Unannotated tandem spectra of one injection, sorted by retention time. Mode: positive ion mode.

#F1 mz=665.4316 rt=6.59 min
strong (>30%): 663.332 663.464 665.423
medium (5-30%): 117.096 155.094 177.106 189.048 190.118 207.022 262.184 283.267 288.179 293.070 304.215 309.135 328.234 337.104 338.110 353.087 363.257 441.328 451.189 452.178 543.381 567.949 583.436 584.446 617.360 621.388 622.400 645.309 651.262 663.252 663.880
weak (<5%): 660.427

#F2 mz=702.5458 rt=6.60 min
strong (>30%): 605.423 702.536
medium (5-30%): 133.086 246.145 251.077 265.162 606.420 607.432 685.510 686.517
weak (<5%): 87.045 103.035 107.084 111.118 117.090 184.073 219.208 220.115 237.118 241.145 249.170 267.087 282.192 283.165 285.183 309.131 365.131 407.262 417.237 433.254 521.815 533.346 561.373 587.413 656.457 667.717

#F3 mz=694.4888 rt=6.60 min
strong (>30%): 117.093 129.070 133.086 157.126 191.059 200.132 215.190 221.146 244.983 262.229 281.018 290.173 299.011 301.209 315.292 337.206 349.190 355.279 363.246 365.136 366.063 366.138 379.214 465.769 472.867 481.327 491.385 591.872 600.481 601.466 605.924 629.358 646.896 676.945 690.522 692.435

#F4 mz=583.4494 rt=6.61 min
strong (>30%): 133.085 177.112 221.139 257.249 301.272 415.252
medium (5-30%): 117.091 131.067 161.114 169.191 175.095 178.115 213.220 222.145 239.150 255.230 258.249 265.160 283.176 302.290 309.191 310.198 311.193 327.200 353.210 354.222 363.302 371.225 397.238 416.251 451.358 539.412 572.397 573.411 575.875 581.234

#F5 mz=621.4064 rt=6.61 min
strong (>30%): 619.437
medium (5-30%): 124.080 175.113 177.113 187.071 199.129 375.207 387.765 577.363 616.432
weak (<5%): 133.103 149.024 189.037 205.144 256.832 269.902 310.198 320.671 331.205 361.256 380.176 459.283 506.296 561.458 573.335 585.389 604.188 605.410 606.413 614.173 618.381 619.327

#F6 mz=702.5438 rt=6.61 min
strong (>30%): 702.534
medium (5-30%): 131.083 166.064 253.077 266.158 291.217 337.103 365.145 459.266 587.416 605.426 606.436 685.506 686.516
weak (<5%): 177.118 184.071 247.116 252.126 257.247 263.247 290.248 327.212 331.162 338.247 375.215 397.238 413.185 493.233 495.280 503.405 507.773 561.408 608.427 622.393 657.925 700.538

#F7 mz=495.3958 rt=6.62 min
strong (>30%): 117.092 133.085 177.110 221.138 257.245 301.272 309.185 327.199 328.205 393.248 395.727 407.340 483.850 484.354 486.325 487.323 487.839 492.362 492.870 493.360
medium (5-30%): 155.104 183.211 210.117 248.214 259.253 265.161 271.849 302.269 342.771 389.329 392.743 427.229 451.364 470.751 485.345 486.827

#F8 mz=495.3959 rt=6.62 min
strong (>30%): 133.086 177.112 257.246 327.201 495.390
medium (5-30%): 117.091 161.120 169.194 175.095 178.116 188.104 195.128 199.123 210.114 213.221 221.137 222.138 239.150 258.252 265.167 266.165 279.705 283.175 301.273 328.207 345.291 395.223 407.333 451.365 483.851 486.328
weak (<5%): 134.089 255.227 302.275 392.747 481.322

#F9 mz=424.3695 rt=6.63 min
strong (>30%): 239.148 407.336
medium (5-30%): 133.085 169.195 177.113 178.117 213.219 240.152 257.248 301.276 363.308 408.340 409.347
weak (<5%): 97.103 109.066 111.118 116.963 121.084 151.099 160.990 195.122 213.131 221.138 222.144 229.146 247.206 275.249 302.281 318.198 319.284 343.198 345.925 365.128 407.263 410.337 412.890

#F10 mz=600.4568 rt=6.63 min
strong (>30%): 583.441 584.447
medium (5-30%): 117.090 123.079 127.153 133.089 173.151 177.113 199.126 213.221 229.140 258.251 261.081 265.167 271.260 273.201 289.162 301.273 310.198 311.014 331.766 339.752 344.034 364.775 365.135 371.229 415.253 416.248 450.282 502.839 510.397 553.889 584.510 587.421 593.924 597.453

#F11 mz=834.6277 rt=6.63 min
strong (>30%): 834.617
medium (5-30%): 133.085 173.159 231.195 429.285 737.504 738.506 739.497 817.582 830.173
weak (<5%): 111.123 115.117 189.045 189.151 206.136 221.143 242.199 247.197 251.180 255.165 261.206 275.189 278.720 291.218 292.906 299.737 376.240 414.893 453.934 465.396 534.724 617.433 639.328 740.510 779.884 818.579

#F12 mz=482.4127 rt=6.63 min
strong (>30%): 133.087 283.174 465.378 466.386
medium (5-30%): 89.060 127.149 134.087 155.096 166.087 175.133 177.114 199.120 223.152 227.128 239.153 243.156 247.184 265.165 269.161 271.255 283.135 284.180 293.243 311.884 329.218 352.061 353.214 357.735 362.222 368.845 384.230 392.748 433.333 436.816 461.275 467.385

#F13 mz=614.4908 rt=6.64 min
strong (>30%): 597.456 614.482
medium (5-30%): 117.092 133.089 199.126 221.138 252.170 327.208 337.113 415.255 598.460
weak (<5%): 160.013 161.111 177.110 205.146 222.140 234.078 261.110 298.214 299.173 309.192 333.183 335.026 338.092 347.287 366.215 372.270 452.838 482.771 501.262 576.371 582.310 587.060 599.467 612.853 612.962

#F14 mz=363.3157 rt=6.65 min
strong (>30%): 133.086 195.122 213.222 257.248
medium (5-30%): 105.031 111.117 131.086 134.089 149.097 151.095 163.074 164.080 171.119 177.111 178.116 193.065 214.223 215.961 244.099 258.245 275.254 300.978 319.289 343.883 361.237 361.364

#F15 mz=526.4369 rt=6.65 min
strong (>30%): 327.203 509.404 510.416
medium (5-30%): 117.092 133.087 135.099 139.073 153.070 161.121 163.095 177.111 183.106 183.214 190.099 201.157 202.153 221.130 239.146 265.163 271.264 285.169 291.733 315.288 316.214 316.294 328.199 421.358 430.259 436.770 437.261 465.386 477.352 479.327 481.418 490.310 511.414

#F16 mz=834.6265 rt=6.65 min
strong (>30%): 834.614
medium (5-30%): 115.110 133.087 173.152 214.156 315.287 737.503 817.589
weak (<5%): 117.086 134.094 159.141 177.111 185.134 215.161 231.202 233.170 257.109 265.165 269.716 271.265 272.200 300.250 301.219 310.156 317.705 330.728 371.228 375.203 451.290 487.332 529.325 624.479 719.504 733.547 818.587 830.118

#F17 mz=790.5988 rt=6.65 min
strong (>30%): 790.588
medium (5-30%): 133.084 177.112 693.478 773.554
weak (<5%): 105.071 130.942 134.087 146.037 159.101 180.003 265.159 266.175 267.166 297.247 310.191 311.126 315.285 341.270 353.214 369.850 385.294 391.206 420.109 437.240 456.178 477.027 543.504 554.423 574.721 591.357 685.496 715.521 773.705 774.567 788.590

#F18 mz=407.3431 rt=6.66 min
strong (>30%): 133.086 177.113 213.218 239.147
medium (5-30%): 111.114 117.093 122.062 127.081 134.090 134.981 135.101 142.088 147.045 151.094 155.097 169.194 178.115 188.103 195.121 221.137 222.143 222.813 223.140 240.154 240.186 247.134 257.246 301.276 308.250 311.255 363.308 364.314 372.834 380.785 401.732 404.250

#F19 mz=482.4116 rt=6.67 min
strong (>30%): 283.176 465.377 482.407
medium (5-30%): 89.060 97.097 105.031 133.085 141.167 145.013 175.129 177.112 178.116 183.209 184.210 195.982 227.235 263.128 265.172 271.266 272.278 276.272 283.031 284.176 291.214 309.197 371.224 377.323 393.837 444.323 450.197 461.804 466.381 467.390
weak (<5%): 204.995 207.044 257.195

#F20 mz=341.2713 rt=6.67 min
strong (>30%): 341.267
medium (5-30%): 163.076
weak (<5%): 105.031 106.037 141.104 152.947 153.075 164.080 193.195 201.137 207.228 213.038 222.888 283.011 284.284 287.154 291.129 295.912 319.039 321.747 327.075 336.877 339.112

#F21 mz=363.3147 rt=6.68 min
strong (>30%): 133.085 195.123
medium (5-30%): 100.993 105.030 106.039 111.114 151.099 163.076 164.077 169.192 177.108 189.042 319.281 325.199 327.190 361.233

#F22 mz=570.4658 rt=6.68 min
strong (>30%): 553.430 570.459
medium (5-30%): 133.086 177.112 183.217 221.141 255.237 274.244 309.197 353.221 371.228 372.231 554.433 555.436
weak (<5%): 107.088 129.059 131.090 134.089 135.106 179.122 189.124 199.129 214.154 237.105 243.175 278.013 278.922 301.709 315.292 327.212 399.206 509.407 531.841 538.346 549.337 568.324

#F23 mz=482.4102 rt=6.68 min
strong (>30%): 283.175 465.379
medium (5-30%): 125.134 133.085 134.091 161.116 166.088 177.114 195.132 216.915 221.137 243.153 254.153 265.112 271.261 284.177 315.289 359.173 393.750 411.103 435.297 466.385 467.379 480.402 482.404
weak (<5%): 113.133 117.088 141.113 210.893 240.152 242.150 265.162 309.194 313.783 338.101 465.937

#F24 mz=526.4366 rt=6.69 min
strong (>30%): 327.201 509.406 526.432
medium (5-30%): 133.085 134.087 161.010 161.120 166.093 177.112 183.207 195.123 199.162 205.155 207.048 207.102 211.095 221.136 265.162 271.266 283.167 284.140 309.185 315.288 325.198 328.210 329.207 352.128 451.327 465.377 469.325 491.808 510.407 511.418 521.902 522.774 524.407

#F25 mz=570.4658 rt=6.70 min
strong (>30%): 553.432 570.459
medium (5-30%): 102.070 133.085 146.095 177.111 183.212 221.139 255.233 283.174 309.186 315.296 316.289 371.226 554.436 567.376
weak (<5%): 110.031 155.109 176.101 177.161 204.080 214.154 222.149 225.224 272.695 290.160 305.218 310.352 326.199 341.256 372.226 372.282 377.332 420.296 555.429 568.555

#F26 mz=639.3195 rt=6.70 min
strong (>30%): 325.199 337.103
medium (5-30%): 94.072 105.067 133.083 168.095 177.110 183.217 193.016 199.123 199.174 205.149 219.116 221.144 237.057 251.082 265.159 269.141 270.154 271.266 282.858 283.258 298.036 308.733 309.264 315.290 326.201 327.206 332.201 337.207 338.107 341.174 459.283 608.393 636.424 637.424

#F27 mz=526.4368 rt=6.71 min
strong (>30%): 327.200 509.406 510.406 526.431
medium (5-30%): 129.065 133.086 144.116 157.109 164.100 177.112 194.122 221.141 239.151 245.132 255.225 256.301 258.716 309.187 310.173 325.194 328.210 392.757 428.271 469.251 494.842 511.412
weak (<5%): 154.076 227.233 248.164 283.170 310.913 313.220 340.180 422.349 494.293 512.407

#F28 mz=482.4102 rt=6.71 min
strong (>30%): 283.175 465.376 466.380 482.405
medium (5-30%): 127.158 133.085 134.087 147.057 155.094 177.110 183.218 189.072 221.142 265.170 271.266 284.176 315.287 319.213 384.240 458.350 467.392
weak (<5%): 100.119 181.884 184.215 222.143 227.944 230.189 258.812 279.235 283.115 285.169 310.152 371.232 381.208 399.293 479.292

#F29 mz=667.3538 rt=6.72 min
strong (>30%): 325.199 365.136 663.467 664.466 665.462
medium (5-30%): 105.070 116.077 165.054 175.150 227.287 242.106 283.260 311.256 326.200 355.291 356.285 359.109 366.141 367.136 367.203 368.212 404.055 407.912 417.200 445.145 473.715 564.354 578.029 622.449 630.281 653.359 661.745 662.419 663.348 664.377 665.403

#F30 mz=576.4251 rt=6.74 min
strong (>30%): 576.418
medium (5-30%): 98.034 145.023 166.088 182.114 219.125 221.075 246.910 249.114 283.261 298.675 310.212 318.173 338.105 340.170 351.162 354.202 442.971 465.770 520.331 548.275 556.436 573.305 573.379 573.435 574.386
weak (<5%): 233.188 337.107

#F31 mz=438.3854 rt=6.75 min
strong (>30%): 239.149 421.353 422.355
medium (5-30%): 133.086 134.090 177.113 195.116 240.152 315.284
weak (<5%): 99.040 99.117 102.064 123.085 128.155 135.106 143.068 146.092 151.094 161.066 161.134 164.105 166.093 183.212 184.213 191.877 199.132 221.138 235.169 249.195 259.868 311.171 340.687 341.150 355.224 357.175 423.357

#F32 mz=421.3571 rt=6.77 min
strong (>30%): 185.079 239.148 259.154 273.096
medium (5-30%): 111.010 113.002 113.134 129.017 133.086 134.089 139.000 139.092 157.013 158.017 159.998 183.114 186.085 195.124 196.127 209.118 213.075 214.075 217.033 221.143 247.992 255.232 260.157 269.149 274.112 287.144 302.214 318.702 329.157 361.221 419.303 421.357

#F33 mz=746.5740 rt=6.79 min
strong (>30%): 746.564
medium (5-30%): 729.532 730.539
weak (<5%): 111.114 113.133 129.090 133.085 157.096 177.109 195.126 221.139 265.248 272.277 282.133 309.184 315.293 353.269 425.217 441.264 487.198 525.280 547.344 548.334 580.130 602.830 685.515 701.371 710.446 726.920 730.471 738.986 739.497 741.481 741.974 743.456 744.485

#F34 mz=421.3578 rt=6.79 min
strong (>30%): 111.007 129.018 133.087 157.014 177.108 185.082 213.079 217.033 239.150 259.154 269.140 273.099 361.231 421.354
medium (5-30%): 135.102 137.106 139.003 140.008 151.094 165.041 195.122 215.080 223.093 239.066 240.153 241.140 245.057 260.157 281.128 287.153 329.160 362.229 365.186 369.149 377.300 397.179

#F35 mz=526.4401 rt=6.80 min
strong (>30%): 327.200 509.404
medium (5-30%): 130.075 133.086 177.111 182.071 183.068 183.211 207.005 219.121 221.137 223.161 227.242 239.152 252.170 255.230 256.221 258.147 265.164 271.263 283.180 309.194 315.286 328.202 329.205 365.139 429.258 472.306 510.409 511.410 523.249 524.246 524.300
weak (<5%): 109.099 117.090 178.102

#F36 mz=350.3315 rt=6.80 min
strong (>30%): 151.096 333.299
medium (5-30%): 133.085 152.100 153.100 334.299
weak (<5%): 89.060 109.074 111.116 113.129 129.983 134.085 151.014 153.125 174.955 227.063 245.250 246.235 246.897 317.283 335.302

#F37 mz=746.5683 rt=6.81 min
strong (>30%): 746.562
medium (5-30%): 135.123 177.111 183.208 190.126 243.051 245.160 283.261 309.199 337.104 338.101 353.219 353.304 366.143 374.911 415.342 435.280 457.236 500.337 547.335 584.337 663.942 723.814 729.541 730.550 730.978 739.472 739.990 740.745 740.962 741.982 743.391
weak (<5%): 316.295 365.136 727.491 731.538

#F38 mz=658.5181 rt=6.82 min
strong (>30%): 658.509
medium (5-30%): 133.084 177.112 459.280 641.486 642.487
weak (<5%): 102.076 111.116 117.094 134.092 148.103 175.094 221.141 236.112 257.173 261.133 265.161 271.266 272.270 315.289 323.207 327.203 337.105 353.217 371.230 397.243 415.258 441.257 460.282 461.307 500.679 605.581 615.628 615.663 639.695 643.498

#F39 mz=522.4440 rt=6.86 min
strong (>30%): 145.122 327.202 509.405
medium (5-30%): 105.071 117.094 133.086 145.099 157.046 159.121 177.113 179.172 186.137 203.172 253.159 261.075 271.257 281.258 283.182 283.260 289.172 289.237 298.190 313.745 315.291 320.190 325.219 331.176 337.860 361.275 363.280 365.786 474.763 486.317 489.325 505.409 507.500

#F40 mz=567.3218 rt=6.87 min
strong (>30%): 371.230 553.431
medium (5-30%): 113.133 115.076 123.094 133.088 149.061 154.076 157.106 161.114 175.094 177.108 185.126 186.129 221.142 223.157 227.236 232.198 233.179 243.178 265.164 271.261 272.193 295.683 309.279 315.285 330.742 372.238 384.187 393.218 404.327 459.803 509.408 522.411 525.272 554.440

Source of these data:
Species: Homo sapiens
Mass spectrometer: maXis
Sample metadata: material: skin swab
Project: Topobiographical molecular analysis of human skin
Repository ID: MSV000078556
